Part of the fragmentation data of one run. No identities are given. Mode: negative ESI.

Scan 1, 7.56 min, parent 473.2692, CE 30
122.9204[159]
305.2491[999]

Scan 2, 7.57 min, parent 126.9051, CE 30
126.9049[999]

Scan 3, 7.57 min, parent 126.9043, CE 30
126.9043[999]

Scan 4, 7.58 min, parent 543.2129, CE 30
255.2337[999]
423.2491[41]

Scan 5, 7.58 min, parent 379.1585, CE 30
100.9327[248]
105.9106[108]
116.9289[999]

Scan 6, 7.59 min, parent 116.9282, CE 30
100.9276[999]

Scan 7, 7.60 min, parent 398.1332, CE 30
118.8995[999]
119.9076[244]
135.9021[302]

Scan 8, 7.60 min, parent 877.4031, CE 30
173.0453[300]
179.0357[193]
215.0618[73]
351.0741[147]
541.3143[112]
715.3724[999]
877.4069[599]

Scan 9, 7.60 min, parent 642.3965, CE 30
279.2339[218]
344.1487[88]
362.1562[999]
363.1599[104]
642.3990[432]

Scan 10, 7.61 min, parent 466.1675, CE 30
377.1773[999]
389.2458[283]

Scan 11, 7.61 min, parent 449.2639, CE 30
279.2330[74]
280.2360[67]
281.2463[999]

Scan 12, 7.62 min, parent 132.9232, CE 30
100.9329[999]

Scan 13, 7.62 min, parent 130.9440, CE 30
100.9343[999]

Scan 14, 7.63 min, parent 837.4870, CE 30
837.4846[999]

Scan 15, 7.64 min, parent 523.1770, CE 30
116.9270[151]
164.9052[999]
178.8852[476]
178.9194[221]
193.9077[935]
194.9166[633]
206.9136[352]
218.9150[292]
255.2328[416]
257.2386[180]
266.9381[278]
296.9896[84]
523.1769[504]

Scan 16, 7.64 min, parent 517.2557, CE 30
281.2495[999]

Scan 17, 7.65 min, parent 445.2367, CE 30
277.2176[999]

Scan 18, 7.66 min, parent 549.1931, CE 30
178.8849[512]
178.9212[352]
193.9120[292]
255.2335[999]
291.3441[238]
423.2590[470]
549.1979[785]

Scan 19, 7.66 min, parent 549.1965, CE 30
164.9059[999]
193.9090[689]
194.9148[498]
255.2338[922]
283.2557[409]
549.1917[683]

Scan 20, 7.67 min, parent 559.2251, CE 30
167.0126[60]
255.2336[999]
277.2165[104]
423.2521[445]
539.1324[48]

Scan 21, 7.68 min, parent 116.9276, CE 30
100.9255[999]

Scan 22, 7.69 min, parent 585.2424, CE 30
281.2484[999]
449.2679[311]

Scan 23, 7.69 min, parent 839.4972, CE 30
418.2063[22]
839.4987[999]

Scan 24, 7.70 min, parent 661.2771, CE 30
152.9958[999]
171.0057[346]
433.2383[351]

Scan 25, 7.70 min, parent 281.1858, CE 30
100.9339[999]

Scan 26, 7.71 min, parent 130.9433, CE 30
100.9331[999]

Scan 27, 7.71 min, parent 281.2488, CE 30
115.7916[999]

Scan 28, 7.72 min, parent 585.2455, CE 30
281.2491[999]
449.2684[395]

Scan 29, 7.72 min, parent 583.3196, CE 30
134.9010[69]
225.0074[182]
583.3158[999]

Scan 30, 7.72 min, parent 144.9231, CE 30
100.9330[999]

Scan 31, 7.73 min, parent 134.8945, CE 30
117.7787[999]

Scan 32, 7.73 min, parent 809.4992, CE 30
157.8911[619]
304.2847[999]

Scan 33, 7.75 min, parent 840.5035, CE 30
840.5010[999]

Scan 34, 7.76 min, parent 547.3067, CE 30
280.0679[50]
281.2476[753]
379.2855[999]

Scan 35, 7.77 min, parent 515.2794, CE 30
173.0456[149]
179.0349[390]
191.0569[313]
279.2328[516]
347.2598[999]

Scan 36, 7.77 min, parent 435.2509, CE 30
152.9971[999]

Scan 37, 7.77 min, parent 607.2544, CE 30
487.2499[895]
502.2038[714]
531.2392[999]

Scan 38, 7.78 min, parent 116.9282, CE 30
100.9261[999]

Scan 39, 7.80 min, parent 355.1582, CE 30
100.9329[311]
116.9284[999]

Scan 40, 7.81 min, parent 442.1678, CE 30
353.1801[999]

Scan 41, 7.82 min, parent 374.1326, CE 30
103.9118[999]
347.5891[295]

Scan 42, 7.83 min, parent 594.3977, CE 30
255.2319[241]
338.1562[999]
594.3970[334]

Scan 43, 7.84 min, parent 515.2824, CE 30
173.0460[162]
179.0356[148]
191.0548[154]
279.2327[289]
347.2597[999]

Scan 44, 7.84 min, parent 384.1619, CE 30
255.2333[999]

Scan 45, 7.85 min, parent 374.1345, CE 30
103.9123[431]
119.9073[652]
135.9006[999]

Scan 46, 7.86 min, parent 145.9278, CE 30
100.9253[999]

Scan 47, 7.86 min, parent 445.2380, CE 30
277.2174[999]

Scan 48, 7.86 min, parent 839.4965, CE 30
418.2861[22]
839.4966[999]

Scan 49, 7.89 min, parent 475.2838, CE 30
265.0479[47]
307.2654[999]
449.9089[37]

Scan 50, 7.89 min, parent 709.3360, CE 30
193.0509[769]
349.2765[999]
517.2948[478]

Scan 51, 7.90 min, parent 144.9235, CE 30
100.9331[999]

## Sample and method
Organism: Ipomoea batatas
Instrument: Shimadzu LCMS-9030
Sample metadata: material: leaves; extract: 80% methanol; strain: Atacama; method: reversed-phase C18, negative mode, Shimadzu LCMS-9030 qTOF; number: 2
Project: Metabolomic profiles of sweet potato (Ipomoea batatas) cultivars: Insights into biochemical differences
